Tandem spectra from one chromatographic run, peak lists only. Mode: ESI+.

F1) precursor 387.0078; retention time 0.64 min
MZ <- c(163.977, 387.011, 250.972, 263.111, 175.002, 134.984, 265.068, 241.130, 165.976, 258.109, 287.053, 185.961, 169.985, 201.933, 170.091, 196.878, 289.945, 132.078)
h <- c(100, 56, 47, 39, 31, 23, 22, 19, 14, 13, 11, 11, 10, 9, 8, 7, 6, 6)

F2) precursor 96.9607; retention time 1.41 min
MZ <- c(80.973, 62.963, 46.969)
h <- c(100, 72, 14)

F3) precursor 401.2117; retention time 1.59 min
MZ <- c(401.215, 136.062, 70.064, 116.069, 112.087, 286.154, 132.077, 136.930, 139.087)
h <- c(100, 14, 13, 9, 8, 7, 5, 5, 5)

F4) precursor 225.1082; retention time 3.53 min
MZ <- c(145.929, 163.940, 55.934, 114.972, 56.942, 72.937, 141.958, 186.955, 124.966, 96.961, 118.942, 117.935, 128.951, 97.969, 73.944, 143.957, 100.932, 143.935)
h <- c(100, 51, 30, 28, 24, 23, 21, 16, 15, 14, 11, 11, 11, 9, 8, 7, 7, 7)

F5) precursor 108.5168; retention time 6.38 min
MZ <- c(88.004, 57.935, 78.999, 97.009, 87.004, 77.999, 97.999, 83.997, 55.934, 82.996, 96.009, 59.930, 89.002, 81.937, 93.002, 72.937, 79.996, 99.947)
h <- c(100, 71, 59, 47, 41, 31, 21, 19, 15, 15, 12, 8, 8, 7, 6, 6, 5, 5)

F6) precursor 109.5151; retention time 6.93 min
MZ <- c(88.004, 57.935, 78.999, 97.010, 83.997, 89.002, 59.930, 98.002, 87.004, 77.999, 79.997, 55.935, 93.003, 84.994, 98.997, 82.997, 96.011, 106.015)
h <- c(100, 68, 58, 38, 24, 23, 21, 19, 18, 13, 12, 11, 9, 8, 8, 7, 7, 6)

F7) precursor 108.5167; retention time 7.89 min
MZ <- c(88.004, 57.934, 78.999, 97.010, 98.000, 83.996, 59.930, 98.962, 93.002, 89.002, 79.997, 77.999, 87.004, 106.015, 69.994, 72.937)
h <- c(100, 81, 66, 46, 30, 25, 11, 10, 8, 8, 7, 7, 6, 6, 6, 4)

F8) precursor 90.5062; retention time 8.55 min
MZ <- c(57.935, 88.004, 59.930, 78.999, 83.997, 61.927, 65.992, 84.946)
h <- c(100, 16, 15, 10, 8, 6, 5, 4)

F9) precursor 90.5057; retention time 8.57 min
MZ <- c(57.934, 59.930, 88.004, 78.998, 74.997, 89.002, 83.937, 84.993, 55.934, 83.998, 70.990, 71.940)
h <- c(100, 46, 46, 14, 11, 11, 7, 7, 6, 6, 6, 5)

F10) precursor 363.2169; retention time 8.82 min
MZ <- c(105.034, 163.075, 164.079, 243.101, 184.073, 106.037, 77.037, 71.085, 105.000, 185.079)
h <- c(100, 72, 25, 20, 18, 15, 12, 11, 10, 10)

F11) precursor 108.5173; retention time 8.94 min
MZ <- c(88.004, 57.935, 78.999, 97.009, 98.000, 83.996, 59.930, 89.002, 93.002, 98.961, 79.997, 106.014, 87.005, 69.993, 84.994, 70.990)
h <- c(100, 66, 53, 38, 27, 23, 11, 11, 8, 8, 8, 7, 4, 4, 3, 3)

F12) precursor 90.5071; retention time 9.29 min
MZ <- c(57.935, 59.930, 88.004, 78.999, 89.002, 55.934, 65.992, 56.988, 84.945, 60.930)
h <- c(100, 43, 18, 13, 9, 8, 6, 6, 5, 5)

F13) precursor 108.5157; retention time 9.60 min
MZ <- c(88.004, 57.935, 78.999, 97.009, 98.000, 83.997, 89.002, 93.002, 59.930, 98.961, 106.015, 79.996)
h <- c(100, 70, 48, 35, 24, 23, 11, 9, 8, 7, 6, 4)

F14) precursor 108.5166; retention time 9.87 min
MZ <- c(88.004, 57.934, 78.999, 97.010, 83.997, 98.000, 89.002, 93.002, 59.930, 98.960, 106.014, 79.996, 84.994, 74.937, 84.945, 97.953)
h <- c(100, 74, 57, 45, 23, 22, 13, 10, 9, 7, 5, 4, 4, 3, 3, 3)

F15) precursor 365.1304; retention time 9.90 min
MZ <- c(184.073, 250.086, 86.096, 264.268, 105.033, 125.000, 141.070, 232.075, 96.082)
h <- c(100, 32, 31, 31, 22, 19, 17, 16, 14)

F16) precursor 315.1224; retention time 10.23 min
MZ <- c(149.059, 105.033, 77.039, 150.062, 106.038, 91.054)
h <- c(100, 77, 18, 12, 5, 3)

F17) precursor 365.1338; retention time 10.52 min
MZ <- c(365.136, 184.074, 264.270, 243.099, 86.096, 125.000, 105.034, 265.273, 82.066)
h <- c(100, 15, 7, 3, 3, 2, 2, 1, 1)

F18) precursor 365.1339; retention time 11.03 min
MZ <- c(365.136, 184.073, 264.266, 243.100, 86.095, 125.000, 105.032, 82.066, 98.985, 265.274, 284.293, 163.075, 185.076, 262.254)
h <- c(100, 12, 4, 4, 3, 3, 2, 2, 1, 1, 1, 1, 1, 1)

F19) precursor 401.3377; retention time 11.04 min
MZ <- c(401.340, 109.100, 107.086, 184.073, 85.028, 95.086, 145.101, 157.101, 105.034, 175.112, 91.054, 147.118, 163.074, 135.117, 121.063, 93.070, 57.070)
h <- c(100, 15, 12, 11, 11, 9, 9, 9, 9, 9, 8, 6, 6, 6, 6, 6, 5)

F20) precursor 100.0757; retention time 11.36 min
MZ <- c(100.075, 58.029, 59.061, 98.061, 57.934, 74.061)
h <- c(100, 21, 10, 7, 6, 5)

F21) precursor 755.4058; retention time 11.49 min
MZ <- c(337.104, 184.073, 338.108)
h <- c(100, 19, 17)

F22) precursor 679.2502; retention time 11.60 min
MZ <- c(365.136, 337.105, 366.139, 338.107, 677.442)
h <- c(100, 47, 20, 7, 3)

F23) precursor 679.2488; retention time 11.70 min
MZ <- c(365.135, 337.105, 366.139, 338.107, 677.458)
h <- c(100, 61, 21, 10, 3)

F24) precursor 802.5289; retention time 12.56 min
MZ <- c(184.074, 146.981, 802.540, 619.471, 86.095)
h <- c(100, 25, 9, 6, 5)

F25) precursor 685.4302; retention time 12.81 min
MZ <- c(685.436, 665.465)
h <- c(100, 4)

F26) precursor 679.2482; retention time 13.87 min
MZ <- c(365.137, 337.105, 366.140, 338.109)
h <- c(100, 54, 22, 9)

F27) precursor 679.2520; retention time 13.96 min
MZ <- c(365.136, 337.104, 366.139, 338.108, 367.143)
h <- c(100, 68, 21, 11, 4)

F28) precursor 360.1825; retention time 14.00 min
MZ <- c(163.075, 105.033, 164.079, 106.037, 46.065, 77.039)
h <- c(100, 72, 15, 8, 7, 5)

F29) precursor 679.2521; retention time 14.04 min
MZ <- c(365.136, 337.105, 366.140, 338.108)
h <- c(100, 53, 18, 9)

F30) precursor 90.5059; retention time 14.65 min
MZ <- c(57.934, 59.930, 88.004, 78.999, 84.946, 89.001, 83.937, 61.928, 86.940, 74.938, 83.996)
h <- c(100, 36, 15, 9, 7, 6, 6, 5, 3, 3, 3)

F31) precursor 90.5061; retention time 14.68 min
MZ <- c(57.935, 59.930, 88.004, 78.999, 79.997, 89.002, 84.946, 83.938, 61.927, 65.993, 83.998)
h <- c(100, 40, 20, 15, 7, 6, 5, 5, 4, 4, 3)

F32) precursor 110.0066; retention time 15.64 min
MZ <- c(87.004, 77.999, 82.996, 55.934, 72.937, 96.009, 81.937, 88.004, 57.935, 68.994, 78.999, 99.947, 86.007, 89.001, 77.001, 97.008, 98.001, 79.996)
h <- c(100, 68, 28, 25, 21, 18, 17, 17, 11, 11, 9, 9, 7, 6, 6, 6, 4, 4)

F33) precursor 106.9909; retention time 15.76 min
MZ <- c(87.004, 77.998, 82.996, 72.937, 81.937, 55.934, 96.009, 86.006, 68.994, 53.939, 99.948, 79.942, 77.000, 74.998, 67.995, 90.948, 100.944, 67.934)
h <- c(100, 72, 38, 37, 37, 33, 21, 14, 9, 9, 8, 8, 8, 7, 7, 6, 6, 5)

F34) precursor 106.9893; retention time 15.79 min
MZ <- c(87.004, 77.998, 72.937, 81.937, 55.934, 82.996, 96.009, 99.948, 95.011, 86.006, 96.999, 53.939, 68.993, 77.001, 82.000, 74.998, 84.958, 75.986)
h <- c(100, 56, 28, 21, 20, 19, 17, 10, 9, 9, 7, 7, 6, 5, 5, 5, 4, 4)

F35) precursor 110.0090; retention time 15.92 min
MZ <- c(87.004, 77.998, 81.937, 55.934, 96.009, 82.996, 88.004, 72.937, 68.993, 78.999, 57.934, 99.948, 97.009, 86.006, 59.930, 89.002, 83.997, 98.004)
h <- c(100, 75, 26, 26, 24, 20, 17, 16, 14, 13, 13, 9, 8, 7, 7, 6, 5, 5)

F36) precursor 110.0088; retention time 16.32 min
MZ <- c(87.004, 77.998, 55.934, 78.999, 72.937, 81.936, 82.996, 57.935, 96.009, 89.002, 97.008, 79.997, 99.948, 98.000, 86.006, 107.949, 68.993, 59.930)
h <- c(100, 52, 41, 23, 20, 17, 16, 12, 12, 12, 11, 9, 8, 8, 7, 6, 6, 6)

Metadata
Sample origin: Mus musculus
Mass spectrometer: impact II
Preparation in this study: 10 mg tissue extracted with acetonitrile:methanol:water 2:2:1, dried, resuspended in acetonitrile-water 1:1; RP C18 UHPLC (BEH C18) on Bruker Impact II QTOF, positive mode.
Method: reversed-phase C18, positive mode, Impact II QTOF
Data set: Analysis of dietary 13C6 isotope tracing through untargeted metabolomics - Reversephasepositive part
